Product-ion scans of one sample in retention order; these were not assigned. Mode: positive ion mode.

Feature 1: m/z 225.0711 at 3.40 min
179.0614 [100]
207.0561 [34]
180.0621 [15]
152.0504 [10]
208.0601 [7]
197.0675 [7]
171.0552 [7]
163.1156 [6]

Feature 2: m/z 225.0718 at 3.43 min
179.0614 [100]
207.0556 [31]
180.0639 [12]
225.0683 [10]
208.0580 [8]
197.0717 [6]
152.0500 [5]
153.0481 [4]
170.0611 [4]

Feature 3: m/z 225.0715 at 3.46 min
179.0604 [100]
207.0565 [26]
180.0639 [10]
152.0495 [10]
197.0724 [9]
153.0425 [5]

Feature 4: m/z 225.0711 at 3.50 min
179.0601 [100]
207.0556 [62]
180.0535 [11]
128.0507 [9]
170.0602 [9]
134.9351 [8]
152.0515 [8]
182.0767 [7]
178.0568 [6]
197.0720 [6]

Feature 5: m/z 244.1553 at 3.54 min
159.0708 [100]
184.0757 [50]
173.0823 [32]
185.0851 [27]
186.0533 [26]
172.0691 [26]
162.0552 [21]
212.1031 [19]
174.0593 [18]
147.0670 [17]
154.0679 [16]
143.0725 [14]
146.0613 [14]
188.0973 [14]
98.0673 [12]
216.0947 [12]
117.0669 [11]
160.0706 [11]
200.0717 [11]
225.0877 [11]
144.0424 [11]
158.0609 [11]
199.0992 [11]
130.0635 [10]
163.1496 [10]
193.0392 [8]

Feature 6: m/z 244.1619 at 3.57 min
159.0679 [100]
184.0786 [43]
172.0750 [39]
175.0660 [37]
185.0838 [37]
146.0593 [31]
168.0872 [25]
242.1532 [23]
158.0515 [22]
160.0703 [22]
183.0767 [18]
197.0893 [17]
176.8930 [15]
186.0538 [15]
142.0601 [14]
162.0630 [14]
173.0817 [12]
148.1250 [11]
154.0318 [11]
188.0765 [10]
171.0714 [10]
212.1142 [9]
222.9313 [9]

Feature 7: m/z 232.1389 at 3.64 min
175.0660 [100]
230.1611 [20]
170.0792 [15]
176.0704 [14]
146.0579 [14]
147.0680 [14]
186.0454 [12]
200.1256 [11]

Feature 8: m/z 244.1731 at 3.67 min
159.0686 [100]
242.1563 [42]
184.0747 [38]
158.0607 [35]
173.0840 [26]
172.0734 [25]
147.0643 [23]
146.0650 [22]
175.0687 [20]
185.0817 [18]
174.0562 [16]
186.0933 [15]
154.0843 [13]
168.0874 [12]
160.0748 [12]
198.1109 [12]
176.0718 [11]
146.9638 [9]
102.9615 [8]
118.0619 [8]
183.0754 [8]
130.0706 [8]
208.9308 [8]

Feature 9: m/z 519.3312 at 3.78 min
260.1647 [100]
261.1707 [14]
159.0674 [11]
258.1568 [10]
259.1559 [7]
475.7195 [5]
262.1765 [5]
376.3732 [4]
147.0797 [4]
465.1299 [4]

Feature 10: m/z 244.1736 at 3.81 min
244.1696 [100]
159.0693 [36]
172.0735 [12]
185.0867 [11]
242.1488 [9]
184.0787 [8]
160.0754 [6]
158.0445 [5]
196.0615 [5]
169.0637 [4]
174.0743 [4]
166.0686 [4]
198.0837 [3]
186.0887 [3]
175.0706 [3]
177.0370 [3]
173.0830 [3]
130.0632 [3]
146.0686 [3]
176.0716 [2]
194.9119 [2]

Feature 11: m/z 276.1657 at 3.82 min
175.0640 [100]
274.1785 [44]
162.0490 [27]
188.0725 [22]
174.0584 [18]
191.0602 [15]
130.0653 [14]
258.1538 [13]
178.0498 [12]
159.0586 [10]
200.0983 [10]
202.0868 [10]
176.0670 [9]
226.9846 [9]
134.0624 [8]
147.0675 [8]
203.0938 [8]
234.0100 [8]
186.0713 [7]
270.0300 [7]
189.0742 [7]

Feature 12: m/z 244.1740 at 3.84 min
244.1710 [100]
159.0689 [57]
172.0795 [20]
160.0765 [17]
184.0741 [11]
173.0790 [9]
186.0647 [8]
175.0614 [6]
185.0738 [6]
242.1594 [5]
146.0611 [5]
145.0461 [5]
104.9958 [5]
212.1121 [5]
198.0840 [4]
188.0766 [4]
199.0990 [4]
182.0161 [3]
133.0460 [3]
158.0652 [3]
199.9362 [3]
168.0791 [2]

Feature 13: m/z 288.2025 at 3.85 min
270.1849 [100]
159.0692 [77]
286.1777 [60]
160.0773 [24]
271.1887 [24]
198.0939 [23]
184.0791 [20]
186.0939 [18]
172.0792 [13]
158.0582 [10]
185.0836 [9]
173.0785 [8]
175.0654 [8]
240.1343 [8]
145.0537 [6]
130.0684 [6]
268.1692 [6]
183.0616 [5]
202.0875 [5]
161.1042 [5]
198.1647 [5]
200.0670 [4]
147.0642 [4]
174.0592 [4]
199.1040 [4]

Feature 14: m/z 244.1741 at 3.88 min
159.0689 [100]
172.0768 [33]
184.0773 [24]
160.0760 [21]
242.1545 [15]
173.0815 [15]
147.0700 [8]
186.0912 [7]
185.0764 [6]
158.0600 [5]
92.0647 [5]
155.0619 [5]

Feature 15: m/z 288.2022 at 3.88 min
270.1842 [100]
286.1788 [84]
159.0705 [72]
198.0912 [40]
184.0750 [34]
175.0607 [25]
162.0546 [24]
172.0761 [23]
174.0561 [21]
185.0830 [21]
183.0705 [18]
160.0762 [15]
158.0623 [15]
199.0965 [12]
200.1003 [11]
202.0890 [11]
226.1213 [10]
212.1119 [9]
68.0506 [9]
271.1938 [8]
144.0421 [8]
94.0692 [8]
145.0634 [8]
227.1192 [7]
186.0776 [7]
254.1510 [7]
240.1339 [7]
163.1574 [6]

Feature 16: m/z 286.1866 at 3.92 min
159.0686 [100]
198.0911 [85]
185.0892 [62]
172.0759 [44]
184.0738 [40]
186.0871 [36]
175.0665 [33]
200.0754 [32]
183.0653 [23]
256.1569 [22]
162.0600 [20]
145.0537 [18]
199.0985 [18]
226.1269 [18]
268.1729 [18]
146.0611 [15]
284.1720 [15]
210.0747 [14]
222.0092 [14]
174.0547 [13]
156.0796 [13]
270.1828 [12]
189.0744 [11]
158.0526 [11]
202.0770 [11]
144.0498 [11]
157.0765 [11]
110.0714 [10]

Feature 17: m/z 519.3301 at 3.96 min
260.1665 [100]
261.1678 [26]
258.1531 [15]
242.1534 [6]
244.1711 [6]
259.1411 [4]
120.0440 [4]
155.0859 [4]

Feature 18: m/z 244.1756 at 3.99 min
159.0690 [100]
172.0756 [44]
160.0747 [19]
184.0747 [9]
185.0840 [8]
242.1546 [6]
173.0802 [6]

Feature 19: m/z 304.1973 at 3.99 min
286.1827 [100]
159.0658 [19]
287.1843 [15]
175.0629 [13]
198.0919 [12]
184.0752 [11]
186.0635 [11]
188.0664 [10]
176.0718 [10]
158.0642 [10]
130.0653 [6]
202.0870 [6]
160.0811 [5]
146.0636 [5]
147.0693 [5]
162.0610 [4]

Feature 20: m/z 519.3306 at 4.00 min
260.1670 [100]
261.1627 [15]
162.0522 [15]
244.1710 [6]
160.0704 [4]

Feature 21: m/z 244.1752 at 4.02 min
159.0689 [100]
172.0768 [28]
160.0728 [17]
173.0807 [10]
185.0852 [8]
175.0638 [6]
130.0623 [6]
187.0553 [5]

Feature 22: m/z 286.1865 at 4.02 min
159.0698 [100]
198.0926 [97]
184.0771 [95]
162.0595 [76]
175.0624 [65]
158.0591 [42]
186.0602 [41]
183.0700 [33]
172.0770 [33]
160.0750 [21]
171.0670 [17]
240.1377 [17]
188.0746 [16]
156.0751 [15]
145.0588 [14]
212.1067 [12]
201.0825 [11]
270.2007 [10]
144.0453 [10]
226.1235 [10]
254.1512 [10]
256.1161 [10]
214.1219 [9]
268.1620 [9]
116.0552 [9]
168.0790 [9]
132.0407 [8]
194.0919 [8]

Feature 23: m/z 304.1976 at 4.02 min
286.1818 [100]
287.1881 [22]
159.0696 [18]
176.0717 [16]
304.1953 [12]
184.0744 [11]
158.0643 [11]
198.0930 [8]
162.0589 [7]
175.0702 [6]
226.1178 [6]
199.0901 [5]
183.0700 [5]
212.1120 [4]

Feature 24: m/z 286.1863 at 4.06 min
286.1829 [100]
159.0677 [56]
198.0912 [44]
184.0757 [35]
158.0603 [34]
172.0753 [30]
162.0535 [24]
175.0615 [21]
183.0686 [18]
240.1418 [12]
160.0766 [11]
226.1195 [10]
174.0600 [9]
199.0950 [8]
186.0801 [7]
202.0857 [7]
284.1955 [7]
187.0902 [7]
189.0832 [6]
270.1929 [6]
185.0860 [5]
212.1179 [5]
171.0671 [5]
188.0762 [5]
200.0877 [5]
154.0636 [4]
102.0517 [4]
176.0689 [4]

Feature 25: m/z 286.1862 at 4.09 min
159.0687 [100]
162.0543 [82]
198.0943 [78]
172.0764 [76]
184.0752 [55]
188.0735 [47]
175.0596 [44]
146.0598 [39]
158.0614 [31]
176.0742 [24]
185.0868 [20]
173.0851 [17]
202.0840 [17]
270.1796 [15]
145.0505 [15]
147.0708 [14]
130.0618 [14]
200.0758 [14]
160.0754 [14]
201.0859 [12]
226.1255 [12]
196.0767 [12]
183.0693 [12]
182.0933 [12]
186.0725 [11]
199.0984 [10]
212.1142 [10]
240.1470 [10]

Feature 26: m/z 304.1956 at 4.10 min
286.1812 [100]
175.0625 [38]
186.0539 [32]
159.0718 [19]
287.1881 [18]
162.0520 [16]
176.0716 [13]
147.0641 [13]
174.0691 [12]
144.0421 [10]
195.9455 [10]
148.0784 [9]
158.0766 [9]
291.9180 [9]
172.0771 [9]
202.0792 [9]
188.0629 [8]
227.0615 [8]
131.0683 [7]
185.0815 [7]
186.9941 [7]
201.0733 [7]
192.0747 [7]
225.0681 [7]
187.0638 [6]
261.1180 [6]
155.0777 [6]
160.0758 [6]

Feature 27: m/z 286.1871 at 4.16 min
198.0899 [100]
184.0748 [100]
159.0684 [93]
175.0628 [53]
162.0550 [43]
188.0704 [35]
185.0813 [34]
212.1084 [34]
158.0618 [31]
199.0964 [31]
160.0763 [30]
172.0765 [27]
186.0820 [22]
176.0698 [20]
183.0699 [20]
240.1376 [19]
146.0637 [16]
226.1268 [15]
161.0470 [12]
132.0416 [12]
202.0829 [11]
213.1075 [11]
147.0700 [10]
156.0784 [10]
270.1852 [9]
174.0558 [9]
163.0582 [8]
227.1287 [8]

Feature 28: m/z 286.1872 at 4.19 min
198.0921 [100]
184.0760 [98]
159.0676 [80]
183.0678 [49]
160.0757 [41]
172.0763 [35]
158.0608 [34]
175.0624 [32]
199.0974 [30]
162.0553 [28]
185.0806 [25]
188.0673 [24]
146.0590 [20]
174.0578 [17]
156.0813 [16]
176.0696 [15]
240.1385 [14]
226.1276 [11]
212.1074 [11]
147.0668 [11]
170.0607 [10]
173.0758 [10]
171.0672 [10]
130.0660 [8]
213.1101 [8]
268.1639 [8]
201.0735 [8]
200.0762 [7]

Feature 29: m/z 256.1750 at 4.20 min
186.0568 [100]
159.0697 [27]
175.0627 [25]
256.1790 [23]
184.0768 [23]
147.0669 [16]
172.0748 [15]
188.0737 [13]
252.9476 [12]
146.0639 [10]
168.0788 [10]
121.1005 [9]
198.0926 [8]
115.0615 [8]
174.0475 [8]
101.9549 [8]
133.0531 [8]
176.0715 [8]
200.0801 [7]
173.0818 [7]
158.0604 [7]
110.0445 [6]
187.0637 [6]
198.9098 [6]
160.0459 [6]
199.0986 [6]
169.0938 [5]
183.0664 [5]

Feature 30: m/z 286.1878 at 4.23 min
198.0916 [100]
184.0758 [91]
159.0698 [84]
172.0795 [41]
183.0693 [36]
175.0623 [36]
185.0818 [30]
162.0571 [29]
158.0590 [22]
160.0735 [19]
186.0831 [16]
212.1059 [15]
146.0609 [14]
199.1005 [14]
188.0713 [14]
174.0579 [13]
226.1229 [11]
268.1751 [10]
240.1370 [10]
170.0953 [10]
176.0657 [9]
156.0811 [8]
130.0691 [8]
210.0914 [8]
241.1431 [8]
213.1094 [8]
254.1540 [7]
171.0691 [6]

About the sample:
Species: Pseudomonas aeruginosa
Acquired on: microTOF LC
Genotype: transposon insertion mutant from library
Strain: PA14
Extract: ethyl acetate/methanol
Study: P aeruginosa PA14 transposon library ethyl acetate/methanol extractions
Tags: proteomics
